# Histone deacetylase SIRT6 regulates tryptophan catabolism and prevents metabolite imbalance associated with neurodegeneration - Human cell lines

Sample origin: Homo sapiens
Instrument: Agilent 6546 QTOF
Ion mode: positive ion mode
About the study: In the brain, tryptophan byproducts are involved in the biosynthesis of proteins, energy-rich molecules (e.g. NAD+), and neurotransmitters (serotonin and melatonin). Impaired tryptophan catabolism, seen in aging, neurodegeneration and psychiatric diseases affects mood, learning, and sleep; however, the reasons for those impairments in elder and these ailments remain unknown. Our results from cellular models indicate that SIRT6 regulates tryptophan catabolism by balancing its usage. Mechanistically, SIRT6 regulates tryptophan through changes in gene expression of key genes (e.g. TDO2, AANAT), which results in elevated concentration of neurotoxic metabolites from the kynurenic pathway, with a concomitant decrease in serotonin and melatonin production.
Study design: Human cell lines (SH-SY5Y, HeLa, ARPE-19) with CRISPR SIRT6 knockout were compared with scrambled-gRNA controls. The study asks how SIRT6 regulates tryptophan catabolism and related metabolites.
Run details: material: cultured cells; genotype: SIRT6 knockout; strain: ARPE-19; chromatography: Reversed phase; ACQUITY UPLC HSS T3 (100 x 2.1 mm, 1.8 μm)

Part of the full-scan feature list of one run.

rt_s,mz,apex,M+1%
438,452.243,3.3e4,-
438,192.032,3.1e4,-
439,502.261,1.4e5,70
439,267.168,1.2e5,-
439,669.346,6.1e4,108
439,421.174,6.0e4,-
439,490.130,5.7e4,24
439,459.544,3.1e4,69
439,383.228,2.9e4,-
439,86.096,2.3e4,-
439,350.169,2.1e4,-
440,422.158,9.2e4,21
440,225.073,5.8e4,-
440,529.984,3.8e4,-
440,628.376,3.8e4,-
440,404.148,2.6e4,-
440,261.087,2.1e4,-
440,426.130,2.1e4,-
440,141.958,2.1e4,-
442,334.139,9.4e4,-
442,588.953,6.4e4,99
442,467.195,5.9e4,-
442,320.123,5.4e4,-
442,346.196,4.0e4,-
442,398.135,3.4e4,-
442,376.153,3.1e4,-
442,297.128,2.1e4,-
442,213.073,1.9e4,-
443,227.089,1.9e4,-
443,217.105,1.9e4,-
443,211.094,1.8e4,-
444,262.110,1.2e5,-
444,407.188,6.0e4,19
444,217.154,5.9e4,-
444,192.065,5.2e4,-
444,144.175,4.3e4,-
444,477.230,3.9e4,26
444,320.160,1.9e4,-
445,614.289,1.2e5,61
445,378.215,6.9e4,-
445,281.095,3.9e4,-
445,625.280,3.7e4,62
445,182.985,3.1e4,-
445,115.075,2.8e4,-
445,292.102,2.0e4,-
447,379.197,4.4e4,-
447,193.143,3.2e4,-
447,384.141,3.2e4,-
447,183.086,2.2e4,-
447,244.657,2.1e4,-
448,432.279,1.2e5,23
448,399.127,7.5e4,-
448,415.253,4.3e4,-
448,172.006,3.0e4,-
448,453.209,2.6e4,-
448,404.195,2.5e4,-
448,257.099,2.4e4,-
448,143.070,2.2e4,-
448,277.176,1.9e4,-
449,379.222,8.8e4,50
449,378.165,3.5e4,-
449,280.960,3.1e4,-
450,410.104,1.3e5,41
450,243.133,5.9e4,-
450,691.326,5.7e4,81
450,267.168,3.3e4,-
450,236.163,2.5e4,-
450,290.196,2.5e4,-
450,265.114,2.5e4,-
450,702.316,1.9e4,69
450,426.188,1.8e4,-
452,536.278,1.1e5,58
452,211.144,7.3e4,-
452,228.195,3.1e4,-
452,385.244,2.3e4,-
452,373.682,2.0e4,-
453,334.139,3.9e4,-
453,203.139,3.4e4,-
453,91.505,2.5e4,-
453,272.110,2.2e4,-
454,160.133,1.2e5,-
454,444.125,1.1e5,-
454,282.191,9.5e4,-
454,287.146,9.3e4,-
454,178.086,7.8e4,12
454,461.253,6.7e4,-
454,451.214,5.5e4,-
454,329.149,4.6e4,-
454,218.078,4.5e4,16
454,303.120,4.3e4,-
454,521.256,3.3e4,-
454,251.136,2.5e4,-
454,167.033,1.9e4,-
455,105.033,9.0e4,-
455,756.412,7.8e4,40
455,378.710,4.2e4,-
455,342.238,3.4e4,23
455,373.244,2.2e4,-
455,303.140,1.9e4,-
457,476.306,7.8e4,-
